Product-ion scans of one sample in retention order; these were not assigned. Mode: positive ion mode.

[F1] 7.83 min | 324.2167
above 30% of base peak: 109.065, 109.101, 151.076
5-30%: 137.096, 231.138, 289.179
below 5%: 95.049, 233.117

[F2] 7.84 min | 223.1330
above 30% of base peak: 85.029, 139.112
5-30%: 109.101, 121.101, 165.091, 223.133
below 5%: 107.086, 163.112, 181.122

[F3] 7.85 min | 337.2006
above 30% of base peak: 151.076, 235.133, 337.200
5-30%: 97.028, 107.086, 129.055, 133.101, 161.096, 175.112, 189.127, 207.138, 217.123, 301.179, 305.174, 319.153, 319.190
below 5%: 123.080, 159.117, 171.117, 231.138, 245.153, 291.158

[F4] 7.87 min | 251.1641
above 30% of base peak: 107.086, 133.101, 137.096, 149.096, 177.091, 191.107, 191.143, 233.154, 251.164
5-30%: 81.070, 95.049, 109.101, 119.086, 121.101, 131.085, 135.081, 145.101, 147.117, 163.112, 173.133, 205.159, 215.143

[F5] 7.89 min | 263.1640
above 30% of base peak: 263.164
5-30%: 119.086, 133.101, 135.080, 147.081, 159.117, 161.096, 185.133, 189.091, 203.143, 207.102, 245.154
below 5%: 99.044, 105.070, 107.086, 121.101, 143.086, 157.101, 175.111, 203.108, 217.123, 221.117

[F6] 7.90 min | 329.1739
above 30% of base peak: 329.173
5-30%: 93.070, 95.049, 175.075, 177.091, 199.112, 209.096, 224.137, 227.107, 265.160, 269.153, 283.170, 293.154, 311.163
below 5%: 81.070, 83.049, 107.085, 109.065, 133.101, 135.080, 171.117, 175.112

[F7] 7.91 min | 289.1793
above 30% of base peak: 109.065, 151.076, 231.138, 271.169, 289.180
5-30%: 93.070, 95.049, 107.086, 119.085, 121.065, 135.080, 137.097, 145.101, 157.101, 173.096, 187.112, 213.128, 229.122, 229.159, 243.138, 243.175, 271.134

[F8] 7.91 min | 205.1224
above 30% of base peak: 85.029, 145.101, 149.060, 159.117, 205.122
5-30%: 81.070, 93.070, 95.086, 105.070, 107.086, 113.964, 117.070, 119.086, 121.065, 121.101, 131.085, 131.974, 159.080, 163.112, 169.101, 177.127, 187.112

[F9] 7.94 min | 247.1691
above 30% of base peak: 83.049, 93.070, 105.070, 107.086, 109.065, 119.086, 131.086, 145.065, 145.101, 147.117, 149.133, 159.117, 163.076, 187.112, 187.148, 201.128, 205.159, 229.124, 229.159, 247.169
5-30%: 81.070, 177.127

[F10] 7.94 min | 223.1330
above 30% of base peak: 85.029, 139.112
5-30%: 95.086, 107.086, 121.101, 125.096, 145.101, 149.023, 149.096, 159.117, 163.112, 165.091, 177.091, 177.127, 181.123, 205.122, 223.133
below 5%: 109.102, 135.117

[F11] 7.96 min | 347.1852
above 30% of base peak: 347.185
5-30%: 93.070, 107.085, 109.102, 119.086, 121.101, 135.081, 145.101, 159.117, 171.117, 177.091, 183.117, 187.113, 199.112, 241.159, 269.154, 283.170, 287.164, 301.180, 303.191, 311.164, 329.174

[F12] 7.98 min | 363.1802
above 30% of base peak: 345.170, 363.178
5-30%: 93.070, 95.086, 105.070, 107.086, 119.086, 121.101, 133.101, 145.101, 157.101, 159.117, 171.117, 185.133, 243.138, 257.153, 271.169, 299.164, 317.174, 327.159, 331.152, 345.207

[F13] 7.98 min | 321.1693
above 30% of base peak: 155.107, 303.158, 321.168
5-30%: 83.049, 93.070, 95.086, 97.065, 105.070, 107.086, 109.101, 113.096, 119.085, 121.101, 131.086, 133.101, 145.101, 159.117, 257.154, 261.149, 275.164, 285.148, 303.194

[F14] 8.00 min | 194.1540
above 30% of base peak: 194.154
5-30%: 135.044
below 5%: 107.049

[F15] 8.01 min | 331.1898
above 30% of base peak: 331.189
5-30%: 93.070, 105.070, 107.086, 109.065, 111.081, 119.085, 131.086, 133.101, 145.102, 157.101, 177.091, 183.117, 197.132, 203.107, 239.180, 257.154, 267.174, 285.185, 295.170, 313.143, 313.180

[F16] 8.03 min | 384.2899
above 30% of base peak: 384.290
5-30%: 107.086, 122.097, 366.280
below 5%: 79.054, 81.070, 93.070, 95.086, 105.070, 113.096, 121.101, 131.086, 133.101, 155.107, 171.117, 343.153, 349.198

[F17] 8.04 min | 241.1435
above 30% of base peak: 107.086, 121.101, 125.096, 135.117, 163.112, 181.122, 205.123, 223.133, 241.143
5-30%: 93.070, 95.086, 119.086, 123.081, 133.101, 145.101, 153.128, 159.117, 161.096, 165.091, 167.071, 177.128, 195.137

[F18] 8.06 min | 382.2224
above 30% of base peak: 347.186, 365.197
5-30%: 81.070, 84.081, 93.070, 95.086, 105.070, 107.086, 119.086, 147.117, 155.107, 159.117, 170.081, 195.138, 217.123, 245.117, 273.186, 291.195, 301.180, 305.175, 319.190, 329.174

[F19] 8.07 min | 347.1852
above 30% of base peak: 347.184
5-30%: 81.070, 93.070, 95.086, 107.086, 119.086, 135.081, 145.101, 149.096, 151.076, 157.101, 159.117, 161.096, 193.086, 263.164, 269.154, 283.169, 287.164, 301.180, 311.164, 315.159, 329.174

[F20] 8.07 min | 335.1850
above 30% of base peak: 271.169, 317.175, 335.184
5-30%: 81.070, 95.085, 97.065, 105.070, 107.085, 109.065, 119.086, 121.101, 133.101, 145.101, 149.096, 157.102, 159.117, 171.117, 257.154, 275.164, 289.180, 299.164, 317.211

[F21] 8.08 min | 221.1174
above 30% of base peak: 161.096, 193.123, 221.117
5-30%: 85.029, 91.054, 105.070, 107.085, 113.060, 119.086, 133.101, 135.081, 137.060, 137.096, 138.068, 161.132, 163.075, 163.112, 175.112, 175.148, 179.107, 203.107, 203.143

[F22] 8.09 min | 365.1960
above 30% of base peak: 95.086, 109.065, 133.101, 145.101, 283.170, 301.179, 305.174, 319.190, 329.174, 347.149, 347.186, 365.196
5-30%: 93.070, 107.086, 121.101, 123.081, 151.076, 159.117, 171.117, 273.185, 287.164, 333.169

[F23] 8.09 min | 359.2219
above 30% of base peak: 243.138
5-30%: 97.065, 299.200
below 5%: 147.081, 359.222

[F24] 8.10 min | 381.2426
above 30% of base peak: 381.243
5-30%: 95.049, 105.070, 107.086, 109.065, 119.086, 123.081, 131.085, 133.101, 143.086, 145.101, 147.081, 151.076, 157.101, 159.117, 161.096, 165.091, 171.117, 173.096, 183.116, 189.128, 201.127

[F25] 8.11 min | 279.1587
above 30% of base peak: 113.096, 155.107
5-30%: 95.086, 97.065, 161.096, 177.091, 201.128, 219.138, 261.148, 279.158
below 5%: 119.086, 137.096, 159.117, 173.133, 187.112, 203.107, 233.154

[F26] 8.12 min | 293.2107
above 30% of base peak: 85.029, 107.086, 113.096, 121.101, 135.117, 155.107, 167.107, 175.148
5-30%: 81.070, 93.070, 95.086, 97.065, 109.101, 119.086, 125.096, 133.101, 159.117, 173.133, 199.148, 217.159, 257.190, 293.211

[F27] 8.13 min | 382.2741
above 30% of base peak: 382.275
5-30%: 122.096, 364.264
below 5%: 79.054, 81.070, 91.054, 93.070, 95.086, 105.070, 107.086, 119.086, 121.101, 131.086, 133.101, 145.101, 159.117

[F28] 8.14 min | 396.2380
above 30% of base peak: 83.049, 95.049, 107.086, 165.091, 179.143
5-30%: 95.086, 97.065, 115.075, 121.101, 123.081, 137.096, 139.112, 140.107, 155.107, 161.096, 163.112, 175.111, 355.152, 360.218, 361.203, 378.228, 379.173

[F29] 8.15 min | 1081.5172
above 30% of base peak: 523.338
5-30%: 97.029, 655.381, 949.471, 1081.504

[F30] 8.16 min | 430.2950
above 30% of base peak: 96.081, 112.076, 430.296
5-30%: 79.054, 81.034, 81.058, 81.070, 91.054, 93.070, 94.065, 95.049, 95.086, 107.086, 109.065, 109.101, 119.086, 121.065, 121.101, 124.076, 126.091, 133.101, 135.081

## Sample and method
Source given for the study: environmental samples
Mass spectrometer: Q Exactive
Preparation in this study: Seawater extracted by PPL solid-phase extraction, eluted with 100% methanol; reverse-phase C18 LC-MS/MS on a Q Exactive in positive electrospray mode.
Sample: latitude and longitude as deposited: 34.85 N, 121.42 W; method: C18 reverse phase, positive ESI, Q Exactive; extract: PPL solid-phase extraction, methanol elution; material: seawater dissolved organic matter
Dataset: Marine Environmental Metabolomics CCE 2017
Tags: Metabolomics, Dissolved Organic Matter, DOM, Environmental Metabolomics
